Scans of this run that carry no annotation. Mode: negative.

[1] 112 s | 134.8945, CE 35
# m/z	I
59.0134	2
72.9070	2
99.9254	42
103.9609	2
110.9281	1
134.8942	100

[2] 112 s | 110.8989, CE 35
# m/z	I
64.0149	25
65.9764	29
67.0297	45
68.0138	48
84.9948	23
110.8985	100

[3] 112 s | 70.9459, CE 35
# m/z	I
60.0990	76
65.0876	73
65.4670	70
66.0058	68
70.9456	100

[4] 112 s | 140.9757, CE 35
# m/z	I
50.0030	6
59.0135	100
65.0816	6
70.9456	26
100.9803	6

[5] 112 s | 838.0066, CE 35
# m/z	I
70.9457	82
72.9427	73
87.9720	65
89.9692	57
123.9487	55
125.9457	50
140.9754	100
142.9723	87
195.9756	72
462.9893	87

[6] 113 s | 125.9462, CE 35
# m/z	I
54.3441	46
59.8108	44
68.9952	100
72.4528	42
75.2035	50
76.9638	48
77.4857	43
106.6239	42
110.2371	43
123.3170	41

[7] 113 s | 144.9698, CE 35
# m/z	I
52.9352	79
59.2918	76
59.5468	84
60.5671	78
63.3252	81
63.3271	100
64.8381	89
130.8424	87
133.8642	85

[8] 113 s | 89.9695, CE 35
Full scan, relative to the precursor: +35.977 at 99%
# m/z	I
60.3632	97
60.6985	100
61.4369	98
62.7688	90
64.5224	92
64.8892	91

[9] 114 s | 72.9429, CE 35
# m/z	I
65.3645	100

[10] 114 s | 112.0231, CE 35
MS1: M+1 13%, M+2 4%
# m/z	I
81.0716	39
106.0456	41
112.0227	100

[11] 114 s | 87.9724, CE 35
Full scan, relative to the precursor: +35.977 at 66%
# m/z	I
52.4476	96
58.1658	100
60.6200	84
62.5272	99
66.6636	93
69.2541	96

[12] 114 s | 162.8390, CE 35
# m/z	I
51.2317	31
53.1753	23
55.5050	20
55.6304	22
57.3716	22
71.5462	25
85.8673	23
96.1507	23
102.2167	20
162.8380	100

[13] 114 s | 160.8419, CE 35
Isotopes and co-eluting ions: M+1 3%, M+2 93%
# m/z	I
50.0686	15
71.0134	54
73.1040	16
99.0082	46
114.9263	15
143.0259	16
160.8419	100

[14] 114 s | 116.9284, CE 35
# m/z	I
57.9921	10
59.0134	35
73.0290	31
99.9254	100
116.9282	77

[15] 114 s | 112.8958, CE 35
# m/z	I
51.5309	18
53.3104	18
57.9777	21
68.9954	100
79.6177	26
84.4858	20
87.6929	20
93.7140	18

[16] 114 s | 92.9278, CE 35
# m/z	I
52.8924	68
57.5997	66
66.5817	79
89.0386	100
92.9274	87

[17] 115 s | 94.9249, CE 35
# m/z	I
55.6075	63
58.3554	69
59.0134	94
63.2639	59
76.8404	59
78.1667	65
94.9245	100

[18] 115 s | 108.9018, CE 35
# m/z	I
54.2219	16
58.8089	17
59.4009	19
81.5492	17
84.1844	17
102.0666	18
102.1842	19
108.9015	100

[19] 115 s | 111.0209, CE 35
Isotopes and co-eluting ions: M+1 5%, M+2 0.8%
# m/z	I
59.0611	2
67.0295	2
68.0137	3
71.1008	2
77.9593	2
78.0251	2
81.0166	2
111.0196	100

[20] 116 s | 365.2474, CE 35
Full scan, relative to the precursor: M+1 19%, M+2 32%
# m/z	I
80.2966	34
108.9012	36
109.9659	34
111.3508	32
173.5274	45
173.5364	53
173.5424	78
173.5557	100
173.5635	54
257.3331	36

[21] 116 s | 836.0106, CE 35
# m/z	I
70.9458	100
72.9426	60
87.9721	78
123.9488	56
125.9458	57
140.9752	87
142.9724	64
195.9756	74
443.9910	63
462.9885	82

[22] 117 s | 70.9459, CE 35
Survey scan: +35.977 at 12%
# m/z	I
50.7066	85
55.1853	100
57.3732	71
59.5983	99
63.5174	78
65.7757	74
67.6792	93

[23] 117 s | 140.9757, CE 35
# m/z	I
59.0135	100
70.9456	20
77.9685	9
82.9311	8

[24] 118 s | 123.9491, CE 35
# m/z	I
51.1589	97
52.0411	86
59.6900	92
66.2912	81
70.9456	100
84.0725	94

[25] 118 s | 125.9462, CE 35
# m/z	I
51.9882	49
68.9953	100
73.0633	43
113.0738	50

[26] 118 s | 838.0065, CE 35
# m/z	I
70.9457	93
72.9427	75
87.9723	81
89.9692	62
123.9488	53
140.9753	100
142.9723	90
195.9757	71
356.9824	54
409.9863	56

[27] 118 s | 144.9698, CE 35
# m/z	I
57.9734	96
69.1025	86
97.0080	89
105.0910	100

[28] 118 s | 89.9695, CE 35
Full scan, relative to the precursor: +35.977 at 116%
# m/z	I
63.3111	77
63.5836	100
67.3549	91
73.9826	72
87.1404	84

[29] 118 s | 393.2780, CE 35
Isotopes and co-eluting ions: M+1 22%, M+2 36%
# m/z	I
66.2406	94
68.8606	83
69.2031	76
71.4362	83
79.8516	88
102.7987	95
115.2014	88
273.3334	85
336.4110	99
391.3446	100

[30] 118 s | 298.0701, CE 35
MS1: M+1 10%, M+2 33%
# m/z	I
67.9166	85
109.0102	92
136.1716	90
153.9916	100
183.0113	95

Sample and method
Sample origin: Vibrio cholerae
Acquired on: Thermo Fusion Orbitrap
Sample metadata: strain: N16961 background; material: bacterial cells; method: hilic neg
Project: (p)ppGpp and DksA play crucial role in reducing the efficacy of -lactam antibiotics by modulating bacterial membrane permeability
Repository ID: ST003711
